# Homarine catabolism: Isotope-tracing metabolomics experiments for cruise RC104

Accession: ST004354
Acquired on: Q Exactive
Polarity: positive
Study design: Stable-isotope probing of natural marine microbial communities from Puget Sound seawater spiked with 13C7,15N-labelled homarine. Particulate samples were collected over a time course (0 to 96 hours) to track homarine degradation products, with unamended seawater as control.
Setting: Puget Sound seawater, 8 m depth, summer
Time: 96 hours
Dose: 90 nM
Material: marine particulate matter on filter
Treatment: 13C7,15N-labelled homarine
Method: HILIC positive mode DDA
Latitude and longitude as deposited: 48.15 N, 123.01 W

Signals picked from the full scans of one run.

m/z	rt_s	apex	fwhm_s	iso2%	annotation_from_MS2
163.1328	14	1.4e5	27	-
568.2958	77	1.3e6	21	6
392.1909	86	2.2e5	30	-	C17H30NO9+
408.2222	88	7.8e4	36	-
364.1960	88	7.0e4	30	-
243.1826	88	7.0e4	36	-
514.2854	88	6.7e4	33	-	C22H44NO12+
263.1638	89	1.6e5	30	-	C16H23O3+
352.2477	91	1.3e5	22	-
384.2949	92	9.4e4	31	-
320.1699	93	8.2e5	30	1	C14H26NO7+
324.2375	93	6.9e4	27	-
315.1949	95	1.1e5	34	-
394.2582	95	9.0e4	30	-
328.2476	95	6.9e4	21	-
326.2320	96	2.5e5	19	-
298.2008	96	1.9e5	18	-
396.2739	96	1.8e5	27	-
287.1484	96	1.1e5	22	-	C14H23O6+
289.1793	96	1.1e5	40	-	C18H25O3+
309.2267	96	8.6e4	22	-	C15H33O6+
274.2736	96	6.8e4	43	-
266.1594	98	6.3e5	21	-	C11H24NO6+
163.1326	98	3.0e5	25	-
99.0444	98	2.9e5	22	-
249.1329	98	2.7e5	19	-	C11H21O6+
350.2167	98	1.9e5	22	-
322.1855	98	1.6e5	22	-
368.2426	98	1.2e5	30	-	C20H34NO5+
324.2164	98	9.0e4	27	-
331.1898	98	8.1e4	40	-
350.1804	99	1.0e5	22	-
322.1491	99	7.8e4	24	-
410.2530	99	7.2e4	32	-
326.2531	99	7.0e4	25	-
338.1803	101	2.1e5	22	-
279.1587	101	1.0e5	30	-
380.2272	101	9.8e4	21	-
240.1438	102	3.2e5	18	-
223.1173	102	1.5e5	21	-
314.1956	102	8.8e4	32	-
398.2894	105	3.2e5	25	-
99.0920	105	2.1e5	24	-
279.1698	105	1.9e5	21	-
317.2105	105	1.9e5	22	-	C20H29O3+
197.1170	105	1.3e5	27	-
371.2615	105	1.1e5	27	-
330.2269	105	8.5e4	21	-
244.1540	105	7.9e4	23	-
229.1067	105	7.0e4	25	-
299.2000	107	1.8e5	21	-	C20H27O2+
358.2581	107	1.1e5	22	-
375.2136	107	1.1e5	22	-
156.1381	108	1.6e5	25	-
370.2582	111	5.0e5	28	-	C20H36NO5+
245.1856	111	4.0e5	21	-	C12H25N2O3+
284.1699	111	2.5e5	18	-	C11H26NO7+
267.1434	111	1.2e5	16	-
198.1850	113	1.9e5	33	-	C12H24NO+
245.1533	113	9.0e4	37	-
400.2324	113	7.9e4	47	-
342.2269	114	3.0e5	22	31
372.2738	114	2.3e5	19	-
384.2374	114	1.2e5	38	-
291.1949	114	7.6e4	46	-	C18H27O3+
233.1533	116	7.2e4	34	-
412.2687	117	1.5e5	37	-
300.2011	117	1.2e5	18	-
218.2111	117	7.8e4	29	-
265.1542	119	1.4e5	21	-
263.1420	119	1.0e5	21	-
181.1220	120	6.9e4	25	-	C11H17O2+
239.1485	121	1.4e5	15	-
256.1750	121	1.0e5	15	-
100.0760	123	4.9e5	28	-
231.1700	123	4.1e5	19	-	ValylIsoleucine, C11H22N2O3 [M+H]+
302.1957	124	1.2e5	31	-
117.1023	126	1.5e5	20	-
302.2068	128	1.1e5	23	-	C14H28N3O4+
195.1224	129	8.9e6	16	1
212.1489	129	2.3e6	16	1
114.0915	129	7.4e5	21	-
89.0601	129	1.0e5	21	-
240.1801	130	3.0e5	16	-
133.0858	130	2.0e5	16	-
320.2426	130	1.5e5	13	-
177.1119	130	1.5e5	13	-	C8H17O4+
130.0862	130	1.4e5	22	-	C6H12NO2+
348.2738	130	9.4e4	14	-
318.2269	132	1.9e5	11	-
346.2581	132	1.7e5	11	-
386.2530	132	1.5e5	27	-	C20H36NO6+
352.1959	132	6.7e4	14	-
414.2843	133	1.6e5	16	-
262.1645	133	1.0e5	17	-
300.1648	133	8.4e4	14	-
352.2475	136	1.0e5	10	-
317.2104	136	8.7e4	11	-
316.2113	137	7.0e5	10	3	C16H30NO5+
344.2425	137	6.7e5	10	-
